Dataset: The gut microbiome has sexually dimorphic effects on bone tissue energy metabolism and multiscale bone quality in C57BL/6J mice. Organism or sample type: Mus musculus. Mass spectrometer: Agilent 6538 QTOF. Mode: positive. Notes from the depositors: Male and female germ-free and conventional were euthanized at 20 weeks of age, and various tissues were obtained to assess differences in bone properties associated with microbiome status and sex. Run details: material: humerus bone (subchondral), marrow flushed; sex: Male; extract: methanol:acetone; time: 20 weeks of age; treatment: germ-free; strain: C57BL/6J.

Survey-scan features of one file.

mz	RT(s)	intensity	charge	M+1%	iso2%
162.123	11	8.7e3	-	-	-
105.951	13	4.3e4	-	-	-
150.123	13	2.1e4	1	13	-
162.992	13	7.5e3	-	-	-
138.097	13	7.1e3	-	-	-
226.152	13	7.1e3	-	-	-
294.932	14	1.5e4	-	-	-
137.110	14	8.0e3	-	-	-
134.093	14	7.4e3	-	-	-
362.917	14	7.3e3	-	-	-
102.127	17	2.2e5	1	8	-
158.959	20	1.9e4	-	-	-
135.001	20	9.3e3	-	-	-
162.996	20	8.1e3	-	-	-
132.984	20	7.5e3	-	-	-
184.977	21	7.5e3	-	-	-
261.128	25	9.2e3	-	-	-
162.992	25	7.6e3	-	-	-
212.140	45	7.7e3	-	-	-
736.538	50	8.9e3	-	-	-
659.281	51	2.5e4	-	-	-
643.288	51	2.0e4	-	-	-
682.358	51	1.5e4	-	-	-
553.251	51	1.5e4	-	-	-
453.312	51	8.8e3	-	-	-
576.326	51	8.0e3	-	-	-
666.364	51	7.6e3	-	-	-
425.281	51	7.5e3	-	-	-
343.216	52	2.5e4	-	-	-
419.179	52	1.8e4	-	-	-
521.299	54	3.2e4	1	30	-
398.235	54	3.2e4	-	-	-
477.279	54	2.0e4	-	-	-
433.251	54	9.3e3	-	-	-
324.241	56	9.1e4	-	-	-
460.262	59	1.9e6	1	27	5
604.438	59	1.7e6	1	35	8
560.407	59	1.7e6	1	33	-
581.363	59	1.3e6	1	33	-
537.333	59	1.2e6	1	29	-
516.380	59	9.9e5	1	31	-
415.208	59	8.9e5	1	24	-
493.306	59	8.3e5	1	27	-
472.361	59	5.5e5	1	32	-
449.279	59	2.6e5	-	-	-
119.082	59	2.2e5	-	-	-
595.374	59	1.6e5	-	-	-
574.424	59	1.5e5	-	-	-
428.335	59	1.2e5	-	-	-
372.238	59	1.2e5	-	-	-
551.346	59	1.1e5	-	-	-
405.255	59	9.2e4	-	-	-
597.336	59	7.2e4	-	-	-
281.133	59	6.7e4	-	-	-
135.077	59	6.5e4	-	-	-
437.190	60	1.6e6	1	25	4
625.385	60	1.3e6	1	33	-
648.459	60	1.1e6	1	36	8
851.391	60	8.6e5	1	50	15
620.428	60	8.6e5	1	34	-
576.401	60	5.4e5	-	-	-
532.379	60	3.3e5	1	33	-
662.473	60	1.7e5	-	-	-
639.404	60	1.7e5	-	-	-
683.430	60	1.5e5	1	43	-
103.952	60	1.2e5	-	-	-
488.352	60	1.2e5	-	-	-
706.506	60	1.1e5	1	50	-
634.445	60	1.1e5	-	-	-
641.358	60	7.9e4	-	-	-
150.123	60	7.8e4	-	-	-
100.109	60	7.4e4	-	-	-
358.222	60	7.3e4	-	-	-
590.420	60	7.0e4	-	-	-
105.951	60	6.0e4	-	-	-
632.467	60	4.7e4	-	-	-
669.410	62	8.7e5	1	36	8
664.453	62	7.4e5	1	35	9
124.086	62	6.4e5	-	-	-
245.133	62	6.2e5	1	11	-
692.488	62	6.0e5	1	39	10
713.437	62	4.0e5	1	39	-
488.298	62	2.4e5	1	32	-
136.110	62	1.9e5	-	-	-
678.475	62	1.2e5	-	-	-
727.449	62	1.0e5	-	-	-
685.386	62	7.2e4	-	-	-
771.478	62	5.8e4	-	-	-
720.515	62	5.6e4	-	-	-
544.411	62	2.9e4	-	-	-
122.095	63	5.9e5	-	-	-
289.161	63	4.1e5	1	16	-
757.458	63	1.9e5	-	-	-
722.495	64	7.6e4	1	44	-
764.539	64	2.9e4	-	-	-
102.127	66	5.0e5	1	7	-
708.485	66	3.5e5	1	40	-
312.236	66	1.5e5	-	-	-
453.164	66	1.4e5	1	26	-
750.525	66	7.2e4	1	39	-
